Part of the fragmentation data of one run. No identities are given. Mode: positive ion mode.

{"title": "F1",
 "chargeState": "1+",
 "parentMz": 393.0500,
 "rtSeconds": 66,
 "masses": [117.0349, 135.0458, 145.0302, 149.0234, 150.0287, 163.0390, 164.0449, 167.0358, 168.0384, 185.0216, 203.0559, 230.9895, 231.0112, 231.0511, 232.0186, 279.0794, 377.0931, 393.0526],
 "heights": [268, 735, 698, 2966, 1949, 9189, 771, 475, 199, 1613, 164, 483, 10000, 282, 890, 208, 146, 653]}

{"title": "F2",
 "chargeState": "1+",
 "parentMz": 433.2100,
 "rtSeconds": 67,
 "masses": [83.0505, 111.0445, 127.0769, 155.0703, 156.0761, 163.0414, 173.0834, 177.0935, 179.0729, 191.1094, 193.0894, 198.0244, 217.1072, 219.1015, 237.1121, 273.0315, 389.1884, 433.2084],
 "heights": [807, 1287, 628, 10000, 829, 1294, 2263, 580, 586, 801, 688, 310, 1554, 1161, 1843, 289, 699, 3457]}

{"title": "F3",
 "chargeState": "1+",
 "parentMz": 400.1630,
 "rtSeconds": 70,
 "masses": [85.0294, 127.0402, 135.0456, 145.0305, 147.0665, 152.0724, 163.0389, 164.0448, 176.0715, 177.0547, 190.2377, 194.0825, 254.8695],
 "heights": [406, 268, 228, 1268, 235, 349, 10000, 1345, 247, 3181, 244, 332, 278]}

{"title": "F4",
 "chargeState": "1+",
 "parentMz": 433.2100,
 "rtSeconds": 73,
 "masses": [83.0504, 111.0445, 113.0611, 155.0702, 156.0758, 163.0410, 173.0810, 177.0940, 191.1089, 193.0889, 198.0239, 208.0637, 217.1069, 219.1023, 237.1118, 272.1169, 389.1810, 433.2067],
 "heights": [865, 1411, 305, 10000, 1241, 946, 1932, 603, 834, 718, 322, 855, 1231, 1296, 2203, 535, 1102, 2976]}

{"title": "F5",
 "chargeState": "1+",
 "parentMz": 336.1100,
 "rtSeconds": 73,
 "masses": [85.0296, 109.0297, 127.0404, 163.0389, 318.9425, 326.9017, 336.1051],
 "heights": [253, 247, 312, 1735, 268, 293, 10000]}

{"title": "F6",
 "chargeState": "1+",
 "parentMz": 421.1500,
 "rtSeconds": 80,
 "masses": [85.0297, 97.0296, 137.0487, 153.0566, 163.0403, 179.0591, 181.0368, 196.0603, 197.0639, 224.0254, 224.0348, 224.0552, 225.0628, 226.0639, 242.0698, 243.0706, 244.0738, 269.9859],
 "heights": [352, 122, 558, 604, 188, 183, 1333, 6338, 766, 314, 419, 10000, 1248, 128, 2006, 287, 143, 404]}

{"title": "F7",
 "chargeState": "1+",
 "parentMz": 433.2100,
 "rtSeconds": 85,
 "masses": [83.0505, 85.0298, 111.0443, 155.0703, 156.0738, 163.0408, 173.0809, 177.0910, 191.1069, 193.0860, 198.0220, 208.0638, 217.1105, 219.1013, 237.1118, 272.0256, 389.1804, 433.2095],
 "heights": [947, 726, 1567, 10000, 983, 891, 2074, 1019, 1235, 1259, 1392, 648, 1344, 1777, 2964, 706, 935, 3262]}

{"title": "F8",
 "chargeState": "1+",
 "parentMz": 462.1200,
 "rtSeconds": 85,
 "masses": [85.0296, 97.0298, 105.0764, 163.0397, 180.0673, 193.0386, 208.0604, 209.0638, 256.7368, 265.1482, 282.0609, 283.0684, 424.7499],
 "heights": [151, 117, 120, 163, 482, 225, 10000, 1279, 131, 522, 2998, 286, 154]}

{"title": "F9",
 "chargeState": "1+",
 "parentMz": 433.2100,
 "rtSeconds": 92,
 "masses": [83.0505, 85.0298, 111.0445, 155.0703, 156.0759, 163.0389, 173.0809, 177.0936, 179.0727, 191.1094, 193.0861, 198.0248, 208.0605, 217.1068, 219.1016, 237.1120, 272.0222, 433.2098],
 "heights": [1379, 871, 1564, 10000, 988, 1941, 1825, 1055, 815, 1946, 1726, 1973, 1761, 1423, 2192, 3850, 1489, 3362]}

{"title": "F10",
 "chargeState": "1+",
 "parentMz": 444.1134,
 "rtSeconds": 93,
 "masses": [85.0293, 97.0295, 152.0715, 163.0402, 165.0440, 175.0282, 180.0682, 193.0384, 208.0603, 209.0639, 282.0609],
 "heights": [298, 101, 290, 190, 127, 180, 753, 101, 10000, 1103, 1073]}

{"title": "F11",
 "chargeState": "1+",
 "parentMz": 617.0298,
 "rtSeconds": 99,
 "masses": [131.0017, 149.0122, 150.9915, 158.9988, 163.0389, 169.0042, 177.0073, 190.9892, 208.9984, 220.9967, 237.0069, 255.0177, 264.9862, 273.0325, 283.0021, 436.9959, 454.9977, 456.0116],
 "heights": [1603, 1606, 3855, 1815, 10000, 1379, 2827, 1092, 1760, 1884, 7041, 3408, 3562, 1041, 2142, 1478, 6489, 1204]}

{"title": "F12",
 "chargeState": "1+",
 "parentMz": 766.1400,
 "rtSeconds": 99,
 "masses": [135.0456, 163.0391, 164.0438, 185.0421, 203.0554, 231.0117, 231.0472, 232.0178, 233.0197, 270.0324, 294.0346, 312.0424, 354.0469, 380.0966, 393.0515, 396.0929, 397.0998, 410.1124],
 "heights": [569, 10000, 786, 9707, 1876, 5127, 5366, 1895, 1774, 446, 1512, 426, 571, 1279, 1338, 8491, 1631, 1450]}

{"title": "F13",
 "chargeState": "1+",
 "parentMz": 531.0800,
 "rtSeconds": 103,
 "masses": [163.0388, 177.0571, 221.0593, 223.0783, 231.0320, 233.0629, 249.0547, 250.0623, 251.0702, 267.0699, 277.0492, 278.0582, 279.0691, 295.0598, 296.0631, 313.0758, 323.0546, 324.0585],
 "heights": [2976, 592, 857, 607, 552, 515, 2496, 617, 1272, 790, 2311, 790, 546, 10000, 2128, 525, 6616, 1536]}

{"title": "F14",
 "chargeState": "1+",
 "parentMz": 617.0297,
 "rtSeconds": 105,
 "masses": [131.0033, 149.0143, 150.9917, 158.9965, 163.0389, 177.0077, 208.9985, 220.9969, 237.0068, 238.0122, 255.0175, 264.9869, 273.0311, 283.0021, 334.9957, 436.9923, 454.9979, 456.0065],
 "heights": [1671, 1982, 3567, 2452, 10000, 3086, 948, 3037, 6724, 873, 3425, 4158, 1261, 2123, 822, 1305, 8491, 1143]}

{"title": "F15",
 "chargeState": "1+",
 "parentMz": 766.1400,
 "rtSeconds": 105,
 "masses": [163.0391, 177.0569, 185.0420, 186.0473, 203.0559, 231.0118, 231.0475, 232.0163, 248.0554, 294.0330, 312.0427, 380.0951, 381.1026, 395.1382, 396.0914, 397.0990, 409.1841, 410.1065],
 "heights": [5542, 1130, 9575, 640, 1580, 2720, 6851, 637, 595, 1142, 642, 8027, 608, 1246, 10000, 1327, 2280, 3611]}

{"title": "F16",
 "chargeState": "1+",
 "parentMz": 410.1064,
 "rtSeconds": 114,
 "masses": [176.0722, 185.0423, 203.0525, 204.0590, 229.1193, 230.0452, 230.1258, 231.0997, 231.1383, 248.0301, 248.0529, 249.0603, 249.1118, 266.9878, 271.1120, 335.1289, 368.2332, 395.0875],
 "heights": [429, 3155, 10000, 631, 1526, 487, 235, 1726, 286, 505, 9978, 1340, 510, 686, 776, 886, 291, 276]}

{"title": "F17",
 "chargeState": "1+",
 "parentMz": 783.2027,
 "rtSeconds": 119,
 "masses": [178.0522, 185.0420, 191.0576, 203.0558, 218.0428, 231.0512, 248.0526, 380.0500, 380.0949, 381.0984, 409.1820, 410.1055, 410.1934, 411.1140, 411.2006, 425.1865, 426.1012, 427.1026],
 "heights": [418, 2937, 471, 557, 857, 1116, 925, 509, 10000, 1863, 1296, 5083, 497, 1246, 2688, 514, 3391, 589]}

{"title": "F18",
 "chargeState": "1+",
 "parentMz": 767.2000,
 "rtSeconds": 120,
 "masses": [185.0420, 203.0523, 218.0424, 230.0419, 231.0475, 248.0527, 249.0553, 380.0949, 381.0982, 382.1001, 409.1832, 410.1055, 410.1822, 411.1084, 411.1575, 411.1989, 412.1106, 412.2073],
 "heights": [980, 217, 1002, 156, 152, 1780, 183, 10000, 2107, 392, 1592, 9414, 481, 1804, 845, 3193, 253, 429]}

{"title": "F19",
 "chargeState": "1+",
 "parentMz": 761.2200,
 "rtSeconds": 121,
 "masses": [149.0961, 150.0549, 166.0499, 178.0499, 179.0533, 180.0660, 181.0369, 194.0448, 196.0604, 197.0639, 207.1379, 208.0604, 209.0637, 212.0552, 224.0553, 226.0709, 242.0656, 409.1837],
 "heights": [178, 966, 933, 10000, 1004, 450, 179, 1130, 3945, 467, 516, 5396, 546, 465, 1715, 1495, 410, 268]}

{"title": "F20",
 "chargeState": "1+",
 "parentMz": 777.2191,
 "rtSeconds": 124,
 "masses": [110.0605, 123.0443, 137.0473, 138.0551, 153.0544, 166.0499, 167.0534, 178.0497, 181.0369, 194.0448, 195.0483, 196.0605, 197.0638, 212.0553, 213.0586, 224.0553, 225.0590, 242.0657],
 "heights": [419, 465, 610, 367, 564, 8613, 766, 891, 1149, 9551, 1094, 6724, 681, 3945, 462, 10000, 1232, 2693]}

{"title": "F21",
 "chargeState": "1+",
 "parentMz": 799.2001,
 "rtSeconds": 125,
 "masses": [166.0524, 177.0572, 185.0421, 186.0487, 191.0553, 203.0524, 218.0457, 231.0258, 231.0475, 232.0548, 296.0670, 396.0901, 397.0996, 409.1055, 426.0190, 426.1006, 427.1036, 495.0915],
 "heights": [264, 359, 7754, 460, 1356, 1525, 320, 272, 4514, 291, 275, 1534, 278, 296, 291, 10000, 1984, 339]}

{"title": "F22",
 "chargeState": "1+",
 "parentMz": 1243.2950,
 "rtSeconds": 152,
 "masses": [303.0544, 305.2232, 324.0285, 325.0339, 331.0998, 332.1071, 424.6846, 487.0892, 633.1428, 634.1463, 635.1552],
 "heights": [112, 109, 139, 172, 1599, 159, 110, 118, 10000, 3035, 314]}

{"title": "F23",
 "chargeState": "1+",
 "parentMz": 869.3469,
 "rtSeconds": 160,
 "masses": [166.0863, 204.0688, 323.1078, 325.1240, 333.1440, 334.1518, 351.1026, 367.1317, 371.1273, 383.1311, 472.1530, 504.1858, 536.2083, 658.2692, 680.2530, 681.2604, 682.2590, 730.2833],
 "heights": [4434, 3857, 1226, 2222, 10000, 1422, 3718, 2269, 1075, 2698, 1924, 3132, 1176, 1384, 1387, 1168, 5161, 1986]}

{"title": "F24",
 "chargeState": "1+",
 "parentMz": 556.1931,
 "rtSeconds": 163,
 "masses": [279.0760, 280.0828, 293.0915, 294.0977, 295.1077, 296.1112, 321.0864, 323.1021, 325.0867, 325.1238, 339.0972, 353.1129, 367.0922, 368.0982, 369.1055, 399.1186, 400.1222, 401.1268],
 "heights": [496, 258, 384, 271, 1191, 284, 337, 359, 249, 284, 993, 545, 1492, 736, 284, 10000, 3030, 399]}

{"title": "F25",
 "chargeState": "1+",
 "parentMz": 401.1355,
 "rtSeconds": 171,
 "masses": [81.0710, 194.0475, 253.1008, 267.0807, 267.1160, 281.0954, 295.1072, 296.1129, 309.0907, 326.0949, 328.1074, 341.1128, 342.1157, 367.0880, 369.1077, 370.1117, 383.1309, 401.1346],
 "heights": [312, 791, 294, 291, 614, 762, 1804, 440, 334, 504, 305, 5688, 1129, 589, 4258, 1019, 723, 10000]}

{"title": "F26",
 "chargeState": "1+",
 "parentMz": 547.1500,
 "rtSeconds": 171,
 "masses": [295.0604, 307.0605, 325.0707, 337.0707, 349.0709, 379.0807, 391.0809, 393.0956, 397.0905, 409.0912, 421.0924, 427.1014, 439.1022, 475.1035, 481.1142, 493.1131, 511.1244, 529.1339],
 "heights": [6187, 5156, 6318, 6597, 7075, 10000, 7690, 3047, 3311, 6553, 4299, 3354, 4673, 3108, 3484, 5405, 5088, 4363]}

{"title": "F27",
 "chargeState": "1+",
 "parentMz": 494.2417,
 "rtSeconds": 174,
 "masses": [85.0299, 93.0349, 103.0409, 121.0666, 127.0394, 145.0514, 149.0599, 153.0929, 153.1297, 163.0622, 177.0545, 181.0859, 209.0809, 210.0874, 211.1693, 304.0581, 331.0860, 332.0912],
 "heights": [1232, 846, 965, 1290, 1569, 1047, 3149, 1322, 1393, 1021, 2659, 2404, 10000, 1266, 1445, 837, 986, 988]}

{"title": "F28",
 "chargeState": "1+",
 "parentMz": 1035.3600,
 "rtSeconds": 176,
 "masses": [85.0298, 287.0551, 299.0548, 300.0578, 311.0541, 323.0551, 325.0762, 329.0657, 339.0917, 353.0657, 367.0804, 369.0673, 395.0761, 396.0791, 413.0865, 414.0898, 431.0970, 432.1010],
 "heights": [1217, 744, 4475, 872, 602, 627, 710, 1208, 676, 1023, 2067, 647, 4131, 955, 5493, 1542, 10000, 2542]}

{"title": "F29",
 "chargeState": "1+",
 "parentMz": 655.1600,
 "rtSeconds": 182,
 "masses": [91.0557, 119.0508, 147.0441, 175.0390, 176.0421, 207.0652, 208.0688, 287.0602, 299.0599, 311.0559, 329.0655, 330.0750, 353.0658, 383.0851, 395.0757, 413.0935, 431.1028, 449.1157],
 "heights": [556, 1099, 1440, 5732, 721, 10000, 1399, 492, 1083, 959, 1166, 451, 659, 406, 986, 466, 385, 436]}

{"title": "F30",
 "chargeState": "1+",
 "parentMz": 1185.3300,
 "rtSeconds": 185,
 "masses": [85.0294, 299.0541, 315.0555, 327.0544, 329.0728, 339.0914, 367.0824, 395.0751, 396.0864, 409.0977, 413.0877, 427.1009, 431.0966, 432.1051, 433.1159, 445.1208, 463.1231, 464.1346],
 "heights": [888, 4531, 6172, 881, 1676, 2365, 3516, 10000, 2025, 812, 5454, 3667, 4753, 767, 1041, 2031, 4199, 814]}

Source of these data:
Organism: Zea mays
Mass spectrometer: Q-Exactive
Run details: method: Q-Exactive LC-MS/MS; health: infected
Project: 3D-Maize I
Accession: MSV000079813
